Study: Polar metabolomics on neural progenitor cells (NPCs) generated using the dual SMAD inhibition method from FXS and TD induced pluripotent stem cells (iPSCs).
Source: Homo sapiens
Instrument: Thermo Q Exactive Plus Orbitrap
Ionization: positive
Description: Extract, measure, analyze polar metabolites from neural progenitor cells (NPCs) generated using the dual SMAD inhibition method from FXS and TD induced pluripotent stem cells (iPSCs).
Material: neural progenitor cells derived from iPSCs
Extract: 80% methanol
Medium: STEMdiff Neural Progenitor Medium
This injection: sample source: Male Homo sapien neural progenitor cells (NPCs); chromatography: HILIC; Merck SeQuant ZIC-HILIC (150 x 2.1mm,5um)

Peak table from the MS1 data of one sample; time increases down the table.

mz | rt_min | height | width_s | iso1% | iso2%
175.104 | 13.17 | 1.2e5 | 26 | - | -
387.209 | 13.17 | 7.3e4 | 19 | - | -
157.145 | 13.17 | 7.2e4 | 11 | - | -
373.055 | 13.17 | 6.6e4 | 20 | - | -
186.222 | 13.17 | 6.0e4 | 128 | - | -
371.200 | 13.17 | 5.6e4 | 16 | - | -
174.112 | 13.17 | 5.0e4 | 10 | - | -
108.081 | 13.17 | 4.7e4 | 44 | - | -
204.007 | 13.17 | 4.7e4 | 31 | - | -
190.126 | 13.17 | 4.2e4 | 23 | - | -
83.050 | 13.17 | 3.8e4 | 13 | - | -
339.029 | 13.20 | 6.9e4 | 21 | - | -
142.026 | 13.20 | 6.3e4 | 73 | - | -
236.164 | 13.20 | 5.9e4 | 93 | - | -
237.081 | 13.22 | 1.7e5 | 24 | - | -
254.092 | 13.22 | 1.2e5 | 19 | - | -
277.073 | 13.22 | 5.3e4 | 24 | - | -
241.179 | 13.22 | 5.1e4 | 20 | - | -
295.065 | 13.25 | 8.3e4 | 23 | - | -
127.123 | 13.25 | 6.6e4 | 40 | - | -
173.999 | 13.27 | 7.3e4 | 11 | - | -
339.041 | 13.27 | 6.3e4 | 23 | - | -
228.196 | 13.27 | 5.2e4 | 20 | - | -
116.073 | 13.27 | 3.8e4 | 14 | - | -
362.211 | 13.29 | 4.7e4 | 17 | - | -
131.089 | 13.29 | 3.7e4 | 10 | - | -
232.169 | 13.32 | 6.0e4 | 40 | - | -
150.027 | 13.32 | 5.7e4 | 173 | - | -
209.117 | 13.32 | 4.4e4 | 26 | - | -
144.982 | 13.34 | 5.2e5 | 6 | - | -
146.980 | 13.34 | 2.4e5 | 6 | - | -
88.095 | 13.34 | 5.8e4 | 85 | - | -
215.223 | 13.34 | 5.2e4 | 32 | - | -
250.051 | 13.34 | 4.9e4 | 11 | - | -
201.123 | 13.34 | 3.9e4 | 9 | - | -
218.984 | 13.36 | 1.2e5 | 173 | - | -
124.052 | 13.36 | 4.7e4 | 63 | - | -
99.067 | 13.36 | 4.5e4 | 22 | - | -
167.118 | 13.36 | 4.3e4 | 16 | - | -
180.044 | 13.36 | 4.2e4 | 16 | - | -
309.094 | 13.36 | 4.0e4 | 13 | - | -
182.092 | 13.39 | 5.4e4 | 19 | - | -
216.123 | 13.39 | 5.0e4 | 19 | - | -
284.294 | 13.39 | 4.3e4 | 17 | - | -
115.050 | 13.39 | 3.8e4 | 10 | - | -
142.061 | 13.41 | 5.5e4 | 47 | - | -
254.175 | 13.41 | 4.5e4 | 27 | - | -
193.108 | 13.41 | 3.9e4 | 14 | - | -
286.958 | 13.44 | 6.2e4 | 40 | - | -
217.950 | 13.46 | 9.5e4 | 168 | - | -
285.200 | 13.46 | 4.2e4 | 14 | - | -
74.099 | 13.48 | 5.6e4 | 14 | - | -
171.157 | 13.48 | 4.3e4 | 34 | - | -
187.108 | 13.51 | 5.2e4 | 67 | - | -
150.103 | 13.51 | 4.9e4 | 81 | - | -
275.175 | 13.51 | 4.6e4 | 13 | - | -
199.096 | 13.51 | 3.8e4 | 17 | - | -
300.891 | 13.53 | 8.0e4 | 105 | - | -
227.164 | 13.53 | 4.1e4 | 22 | - | -
147.055 | 13.53 | 3.9e4 | 24 | - | -
281.939 | 13.56 | 4.0e4 | 17 | - | -
207.138 | 13.56 | 3.9e4 | 10 | - | -
201.972 | 13.58 | 1.9e5 | 171 | - | -
82.066 | 13.58 | 5.7e4 | 143 | - | -
85.040 | 13.58 | 4.2e4 | 13 | - | -
303.921 | 13.60 | 6.6e4 | 73 | - | -
158.922 | 13.60 | 4.6e4 | 70 | - | -
208.170 | 13.60 | 4.1e4 | 34 | - | -
213.123 | 13.60 | 3.8e4 | 10 | - | -
133.086 | 13.60 | 3.5e4 | 16 | - | -
120.102 | 13.63 | 6.7e4 | 207 | - | -
300.983 | 13.63 | 6.5e4 | 50 | - | -
141.091 | 13.63 | 5.4e4 | 145 | - | -
241.180 | 13.63 | 4.9e4 | 33 | - | -
157.086 | 13.63 | 4.0e4 | 23 | - | -
225.148 | 13.63 | 3.4e4 | 14 | - | -
242.999 | 13.65 | 7.6e4 | 121 | - | -
144.077 | 13.65 | 5.0e4 | 16 | - | -
169.097 | 13.65 | 4.0e4 | 19 | - | -
115.054 | 13.65 | 3.8e4 | 16 | - | -
173.129 | 13.68 | 4.8e4 | 29 | - | -
226.904 | 13.68 | 4.0e4 | 14 | - | -
115.076 | 13.68 | 3.9e4 | 14 | - | -
234.918 | 13.68 | 3.8e4 | 10 | - | -
165.102 | 13.68 | 3.5e4 | 10 | - | -
132.077 | 13.70 | 1.7e5 | 6 | - | -
239.106 | 13.70 | 9.6e4 | 11 | - | -
204.007 | 13.70 | 5.0e4 | 19 | - | -
197.154 | 13.70 | 4.9e4 | 20 | - | -
228.196 | 13.70 | 4.2e4 | 14 | - | -
255.195 | 13.70 | 3.0e4 | 13 | - | -
78.956 | 13.72 | 4.1e4 | 20 | - | -
252.163 | 13.72 | 3.8e4 | 17 | - | -
136.112 | 13.75 | 5.7e4 | 34 | - | -
141.077 | 13.75 | 3.8e4 | 12 | - | -
184.133 | 13.75 | 3.6e4 | 9 | - | -
203.007 | 13.77 | 3.9e5 | 190 | - | -
183.975 | 13.77 | 4.8e4 | 39 | - | -
202.144 | 13.77 | 4.5e4 | 19 | - | -
246.170 | 13.77 | 4.3e4 | 9 | - | -
155.982 | 13.77 | 4.0e4 | 14 | - | -
185.077 | 13.77 | 3.7e4 | 14 | - | -
142.098 | 13.77 | 3.4e4 | 7 | - | -
97.085 | 13.80 | 5.7e4 | 33 | - | -
168.946 | 13.80 | 4.8e4 | 32 | - | -
301.932 | 13.80 | 4.6e4 | 13 | - | -
129.070 | 13.80 | 4.1e4 | 6 | - | -
269.247 | 13.80 | 4.1e4 | 24 | - | -
340.884 | 13.80 | 3.8e4 | 16 | - | -
180.044 | 13.80 | 3.7e4 | 9 | - | -
169.170 | 13.80 | 3.4e4 | 9 | - | -
193.108 | 13.80 | 3.2e4 | 17 | - | -
218.139 | 13.82 | 5.3e4 | 57 | - | -
377.926 | 13.82 | 4.3e4 | 13 | - | -
325.143 | 13.82 | 4.2e4 | 26 | - | -
250.201 | 13.82 | 3.4e4 | 17 | - | -
205.004 | 13.84 | 6.3e4 | 165 | - | -
271.226 | 13.89 | 4.9e4 | 10 | - | -
238.167 | 13.89 | 4.0e4 | 19 | - | -
377.229 | 13.92 | 5.5e4 | 137 | - | -
170.092 | 13.92 | 5.3e4 | 36 | - | -
215.223 | 13.92 | 4.6e4 | 13 | - | -
203.970 | 13.92 | 4.6e4 | 7 | - | -
244.902 | 13.92 | 4.2e4 | 30 | - | -
199.097 | 13.92 | 3.9e4 | 19 | - | -
123.051 | 13.92 | 3.7e4 | 24 | - | -
389.345 | 13.92 | 3.6e4 | 16 | - | -
225.148 | 13.92 | 3.5e4 | 10 | - | -
275.175 | 13.92 | 3.4e4 | 16 | - | -
251.070 | 13.94 | 4.1e4 | 19 | - | -
183.138 | 13.94 | 3.3e4 | 10 | - | -
236.149 | 13.96 | 5.5e4 | 57 | - | -
311.945 | 13.96 | 4.3e4 | 12 | - | -
171.157 | 13.96 | 3.8e4 | 14 | - | -
124.004 | 13.99 | 4.3e4 | 14 | - | -
169.086 | 14.01 | 4.8e4 | 65 | - | -
284.295 | 14.04 | 4.4e4 | 14 | - | -
123.060 | 14.04 | 3.4e4 | 14 | - | -
162.076 | 14.06 | 5.2e4 | 88 | - | -
178.097 | 14.06 | 5.1e4 | 62 | - | -
85.040 | 14.06 | 3.6e4 | 7 | - | -
255.232 | 14.06 | 3.2e4 | 6 | - | -
325.143 | 14.08 | 3.9e4 | 7 | - | -
91.030 | 14.08 | 3.8e4 | 16 | - | -
251.070 | 14.11 | 3.6e4 | 7 | - | -
197.117 | 14.13 | 5.0e4 | 23 | - | -
123.117 | 14.13 | 4.5e4 | 12 | - | -
185.154 | 14.13 | 4.4e4 | 13 | - | -
223.954 | 14.16 | 1.4e5 | 190 | - | -
185.128 | 14.16 | 3.7e4 | 10 | - | -
257.153 | 14.16 | 3.7e4 | 63 | - | -
315.272 | 14.18 | 5.1e4 | 68 | - | -
101.035 | 14.18 | 4.8e4 | 17 | - | -
171.141 | 14.18 | 3.6e4 | 12 | - | -
93.070 | 14.18 | 3.5e4 | 16 | - | -
220.925 | 14.20 | 2.1e5 | 200 | - | -
117.074 | 14.20 | 5.6e4 | 46 | - | -
302.966 | 14.20 | 4.3e4 | 78 | - | -
244.033 | 14.20 | 4.2e4 | 32 | - | -
124.052 | 14.20 | 4.1e4 | 13 | - | -
135.067 | 14.20 | 4.0e4 | 16 | - | -
75.094 | 14.20 | 3.4e4 | 14 | - | -
165.068 | 14.23 | 1.1e5 | 157 | - | -
95.050 | 14.23 | 5.8e4 | 33 | - | -
190.050 | 14.23 | 5.3e4 | 47 | - | -
151.112 | 14.23 | 4.4e4 | 50 | - | -
219.989 | 14.23 | 3.7e4 | 13 | - | -
225.148 | 14.23 | 3.7e4 | 6 | - | -
211.169 | 14.23 | 3.5e4 | 17 | - | -
275.175 | 14.25 | 4.5e4 | 17 | - | -
183.975 | 14.25 | 4.1e4 | 13 | - | -
244.902 | 14.28 | 5.0e4 | 29 | - | -
127.075 | 14.28 | 4.6e4 | 55 | - | -
269.247 | 14.28 | 4.5e4 | 16 | - | -
181.097 | 14.28 | 4.5e4 | 36 | - | -
121.101 | 14.28 | 4.1e4 | 23 | - | -
202.144 | 14.28 | 4.1e4 | 17 | - | -
227.164 | 14.28 | 3.6e4 | 12 | - | -
454.869 | 14.30 | 5.3e4 | 50 | - | -
97.085 | 14.30 | 5.2e4 | 82 | - | -
196.126 | 14.30 | 4.4e4 | 10 | - | -
436.342 | 14.30 | 4.2e4 | 101 | - | -
239.932 | 14.30 | 4.0e4 | 24 | - | -
215.223 | 14.30 | 3.9e4 | 14 | - | -
280.983 | 14.32 | 9.5e4 | 171 | - | -
74.099 | 14.32 | 5.8e4 | 10 | - | -
99.067 | 14.32 | 4.8e4 | 69 | - | -
147.055 | 14.32 | 4.5e4 | 30 | - | -
180.044 | 14.32 | 4.5e4 | 19 | - | -
213.148 | 14.32 | 4.1e4 | 36 | - | -
123.060 | 14.32 | 4.1e4 | 12 | - | -
208.170 | 14.32 | 4.0e4 | 49 | - | -
133.086 | 14.35 | 5.0e4 | 22 | - | -
171.157 | 14.35 | 4.0e4 | 53 | - | -
142.098 | 14.35 | 4.0e4 | 24 | - | -
452.880 | 14.35 | 3.7e4 | 10 | - | -
250.201 | 14.35 | 3.5e4 | 16 | - | -
108.081 | 14.37 | 4.0e4 | 36 | - | -
125.096 | 14.37 | 3.8e4 | 24 | - | -
198.124 | 14.37 | 3.6e4 | 27 | - | -
273.960 | 14.37 | 3.4e4 | 10 | - | -
142.052 | 14.40 | 5.5e4 | 114 | - | -
78.956 | 14.40 | 5.0e4 | 12 | - | -
199.097 | 14.40 | 4.0e4 | 14 | - | -
166.123 | 14.42 | 5.1e4 | 170 | - | -
101.035 | 14.42 | 4.3e4 | 16 | - | -
186.008 | 14.44 | 5.2e4 | 141 | - | -
142.142 | 14.47 | 4.6e4 | 30 | - | -
232.169 | 14.47 | 4.4e4 | 36 | - | -
228.196 | 14.47 | 4.1e4 | 10 | - | -
173.128 | 14.47 | 4.1e4 | 19 | - | -
212.085 | 14.47 | 3.7e4 | 16 | - | -
325.143 | 14.49 | 4.2e4 | 14 | - | -
184.133 | 14.52 | 4.6e4 | 84 | - | -
182.024 | 14.52 | 4.0e4 | 30 | - | -
219.989 | 14.52 | 3.7e4 | 10 | - | -
91.030 | 14.52 | 3.3e4 | 13 | - | -
193.108 | 14.54 | 4.4e4 | 99 | - | -
215.154 | 14.56 | 1.4e5 | 46 | - | -
187.097 | 14.56 | 4.7e4 | 63 | - | -
161.082 | 14.56 | 4.2e4 | 29 | - | -
135.067 | 14.56 | 3.5e4 | 10 | - | -
150.066 | 14.59 | 4.4e4 | 78 | - | -
151.112 | 14.59 | 3.7e4 | 14 | - | -
115.054 | 14.61 | 4.6e4 | 88 | - | -
163.033 | 14.61 | 4.2e4 | 10 | - | -
190.050 | 14.61 | 4.1e4 | 40 | - | -
218.139 | 14.61 | 4.0e4 | 14 | - | -
199.133 | 14.61 | 3.4e4 | 16 | - | -
185.128 | 14.64 | 3.7e4 | 36 | - | -
222.149 | 14.64 | 3.4e4 | 9 | - | -
201.160 | 14.66 | 4.6e4 | 14 | - | -
132.077 | 14.68 | 5.4e4 | 91 | - | -
275.175 | 14.68 | 3.7e4 | 20 | - | -
226.904 | 14.68 | 3.5e4 | 12 | - | -
236.149 | 14.71 | 4.5e4 | 117 | - | -
285.200 | 14.71 | 4.1e4 | 58 | - | -
123.060 | 14.71 | 3.5e4 | 20 | - | -
193.095 | 14.73 | 4.5e4 | 35 | - | -
157.086 | 14.73 | 3.9e4 | 12 | - | -
244.902 | 14.73 | 3.2e4 | 7 | - | -
176.093 | 14.76 | 5.2e4 | 63 | - | -
111.081 | 14.76 | 4.4e4 | 10 | - | -
198.124 | 14.76 | 4.3e4 | 32 | - | -
225.148 | 14.76 | 3.9e4 | 27 | - | -
194.126 | 14.76 | 3.2e4 | 12 | - | -
197.128 | 14.78 | 4.0e4 | 30 | - | -
255.195 | 14.78 | 3.8e4 | 13 | - | -
155.982 | 14.80 | 4.5e4 | 61 | - | -
140.071 | 14.80 | 4.2e4 | 84 | - | -
139.112 | 14.80 | 3.8e4 | 16 | - | -
373.321 | 14.80 | 3.7e4 | 17 | - | -
258.170 | 14.80 | 3.5e4 | 19 | - | -
83.050 | 14.83 | 3.3e4 | 14 | - | -
124.052 | 14.85 | 3.9e4 | 23 | - | -
238.167 | 14.85 | 3.7e4 | 7 | - | -
325.143 | 14.88 | 3.3e4 | 12 | - | -
197.008 | 14.90 | 6.5e4 | 167 | - | -
239.932 | 14.90 | 5.5e4 | 27 | - | -
211.169 | 14.90 | 5.0e4 | 30 | - | -
246.170 | 14.90 | 4.8e4 | 46 | - | -
398.232 | 14.90 | 4.7e4 | 20 | - | -
171.141 | 14.90 | 4.2e4 | 42 | - | -
159.100 | 14.90 | 4.1e4 | 23 | - | -
163.033 | 14.90 | 4.1e4 | 27 | - | -
123.051 | 14.90 | 3.7e4 | 55 | - | -
255.159 | 14.90 | 3.3e4 | 16 | - | -
199.133 | 14.92 | 3.5e4 | 7 | - | -
254.175 | 14.92 | 3.4e4 | 19 | - | -
182.092 | 14.95 | 4.3e4 | 16 | - | -
175.112 | 14.95 | 3.5e4 | 14 | - | -
161.082 | 14.95 | 3.4e4 | 7 | - | -
201.112 | 14.95 | 3.3e4 | 33 | - | -
78.956 | 14.97 | 4.4e4 | 63 | - | -
91.095 | 14.97 | 3.8e4 | 29 | - | -
165.070 | 15.00 | 5.3e4 | 53 | - | -
209.117 | 15.00 | 3.6e4 | 19 | - | -
228.196 | 15.00 | 3.5e4 | 27 | - | -
101.035 | 15.02 | 4.5e4 | 27 | - | -
169.086 | 15.04 | 4.5e4 | 23 | - | -
226.180 | 15.04 | 4.3e4 | 52 | - | -
232.169 | 15.04 | 3.6e4 | 13 | - | -
297.242 | 15.04 | 3.5e4 | 26 | - | -
124.004 | 15.07 | 4.6e4 | 20 | - | -
238.180 | 15.07 | 4.2e4 | 10 | - | -
123.007 | 15.07 | 3.8e4 | 10 | - | -
204.007 | 15.07 | 3.6e4 | 33 | - | -
251.070 | 15.07 | 3.6e4 | 13 | - | -
214.099 | 15.09 | 5.2e4 | 143 | - | -
257.967 | 15.09 | 5.1e4 | 69 | - | -
222.149 | 15.09 | 3.5e4 | 29 | - | -
194.126 | 15.09 | 3.3e4 | 16 | - | -
208.169 | 15.12 | 6.1e4 | 69 | - | -
176.092 | 15.12 | 4.1e4 | 10 | - | -
290.269 | 15.12 | 3.6e4 | 22 | - | -
181.108 | 15.12 | 3.1e4 | 12 | - | -
125.096 | 15.14 | 5.1e4 | 92 | - | -
389.345 | 15.14 | 4.1e4 | 17 | - | -
204.123 | 15.14 | 3.9e4 | 26 | - | -
181.097 | 15.14 | 3.7e4 | 17 | - | -
209.117 | 15.14 | 3.2e4 | 13 | - | -
285.200 | 15.16 | 4.9e4 | 20 | - | -
171.157 | 15.16 | 4.2e4 | 10 | - | -
170.081 | 15.16 | 3.4e4 | 17 | - | -
313.175 | 15.16 | 3.2e4 | 12 | - | -
259.963 | 15.19 | 4.4e4 | 17 | - | -
129.070 | 15.19 | 4.2e4 | 33 | - | -
127.123 | 15.21 | 4.0e4 | 26 | - | -
243.178 | 15.21 | 3.8e4 | 9 | - | -
245.136 | 15.24 | 6.2e4 | 58 | - | -
108.081 | 15.24 | 4.4e4 | 32 | - | -
183.138 | 15.24 | 4.0e4 | 14 | - | -
117.074 | 15.24 | 3.6e4 | 16 | - | -
232.169 | 15.24 | 3.0e4 | 9 | - | -
135.067 | 15.26 | 4.2e4 | 39 | - | -
227.127 | 15.26 | 4.0e4 | 23 | - | -
142.142 | 15.28 | 5.2e4 | 43 | - | -
160.181 | 15.28 | 4.8e4 | 91 | - | -
93.070 | 15.28 | 3.8e4 | 24 | - | -
178.097 | 15.31 | 4.8e4 | 26 | - | -
183.149 | 15.31 | 4.5e4 | 36 | - | -
197.117 | 15.31 | 4.4e4 | 71 | - | -
196.126 | 15.31 | 4.2e4 | 32 | - | -
211.169 | 15.31 | 4.1e4 | 66 | - | -
199.133 | 15.33 | 4.4e4 | 30 | - | -
201.160 | 15.33 | 4.4e4 | 23 | - | -
171.157 | 15.33 | 4.1e4 | 9 | - | -
123.060 | 15.33 | 3.8e4 | 76 | - | -
156.991 | 15.33 | 3.6e4 | 19 | - | -
241.179 | 15.36 | 5.1e4 | 105 | - | -
182.092 | 15.38 | 3.9e4 | 24 | - | -
159.100 | 15.40 | 4.6e4 | 19 | - | -
182.024 | 15.40 | 3.4e4 | 12 | - | -
454.869 | 15.43 | 5.6e4 | 107 | - | -
115.076 | 15.43 | 4.8e4 | 71 | - | -
142.061 | 15.43 | 4.2e4 | 19 | - | -
192.102 | 15.43 | 3.5e4 | 14 | - | -
129.070 | 15.45 | 3.2e4 | 9 | - | -
199.108 | 15.48 | 4.4e4 | 30 | - | -
165.102 | 15.48 | 4.2e4 | 20 | - | -
198.124 | 15.48 | 3.9e4 | 26 | - | -
202.144 | 15.50 | 4.3e4 | 20 | - | -
176.092 | 15.50 | 3.8e4 | 13 | - | -
256.983 | 15.52 | 7.1e4 | 144 | - | -
223.180 | 15.52 | 3.9e4 | 12 | - | -
201.112 | 15.52 | 3.3e4 | 19 | - | -
378.900 | 15.55 | 4.3e4 | 59 | - | -
171.138 | 15.55 | 3.9e4 | 30 | - | -
162.076 | 15.55 | 3.9e4 | 33 | - | -
151.075 | 15.55 | 3.6e4 | 7 | - | -
389.345 | 15.57 | 3.6e4 | 17 | - | -
213.148 | 15.60 | 4.6e4 | 73 | - | -
238.180 | 15.60 | 4.5e4 | 45 | - | -
252.159 | 15.60 | 3.0e4 | 12 | - | -
123.117 | 15.62 | 4.3e4 | 14 | - | -
285.200 | 15.62 | 3.5e4 | 20 | - | -
197.128 | 15.64 | 5.5e4 | 43 | - | -
178.086 | 15.64 | 3.9e4 | 13 | - | -
97.085 | 15.64 | 3.7e4 | 17 | - | -
232.169 | 15.64 | 3.4e4 | 6 | - | -
297.242 | 15.64 | 3.2e4 | 12 | - | -
233.967 | 15.67 | 5.7e4 | 102 | - | -
181.086 | 15.67 | 3.8e4 | 26 | - | -
311.945 | 15.69 | 5.6e4 | 121 | - | -
139.098 | 15.69 | 4.4e4 | 22 | - | -
183.149 | 15.69 | 4.2e4 | 13 | - | -
171.157 | 15.69 | 3.7e4 | 14 | - | -
257.153 | 15.69 | 3.5e4 | 9 | - | -
373.321 | 15.69 | 3.5e4 | 16 | - | -
169.086 | 15.72 | 4.2e4 | 22 | - | -
160.133 | 15.72 | 4.0e4 | 27 | - | -
181.031 | 15.74 | 8.4e4 | 170 | - | -
448.290 | 15.74 | 4.8e4 | 42 | - | -
219.989 | 15.74 | 4.4e4 | 68 | - | -
173.128 | 15.74 | 4.4e4 | 19 | - | -
207.138 | 15.74 | 4.3e4 | 63 | - | -
184.133 | 15.74 | 4.1e4 | 37 | - | -
190.126 | 15.74 | 4.0e4 | 9 | - | -
151.112 | 15.74 | 3.9e4 | 33 | - | -
194.126 | 15.74 | 3.4e4 | 26 | - | -
274.994 | 15.76 | 6.3e4 | 147 | - | -
195.974 | 15.76 | 5.3e4 | 155 | - | -
165.071 | 15.76 | 4.4e4 | 12 | - | -
245.136 | 15.76 | 4.3e4 | 14 | - | -
108.081 | 15.76 | 4.3e4 | 9 | - | -
127.112 | 15.76 | 4.3e4 | 13 | - | -
250.201 | 15.76 | 3.8e4 | 30 | - | -
436.342 | 15.79 | 4.3e4 | 16 | - | -
133.086 | 15.79 | 4.0e4 | 36 | - | -
165.102 | 15.79 | 3.9e4 | 20 | - | -
163.033 | 15.79 | 3.7e4 | 9 | - | -
88.095 | 15.81 | 5.0e4 | 161 | - | -
124.052 | 15.81 | 4.4e4 | 26 | - | -
273.189 | 15.81 | 4.2e4 | 22 | - | -
145.170 | 15.81 | 3.7e4 | 19 | - | -
142.142 | 15.84 | 5.3e4 | 12 | - | -
223.154 | 15.84 | 4.2e4 | 26 | - | -
111.081 | 15.84 | 4.1e4 | 13 | - | -
236.164 | 15.86 | 4.5e4 | 75 | - | -
251.164 | 15.86 | 4.0e4 | 19 | - | -
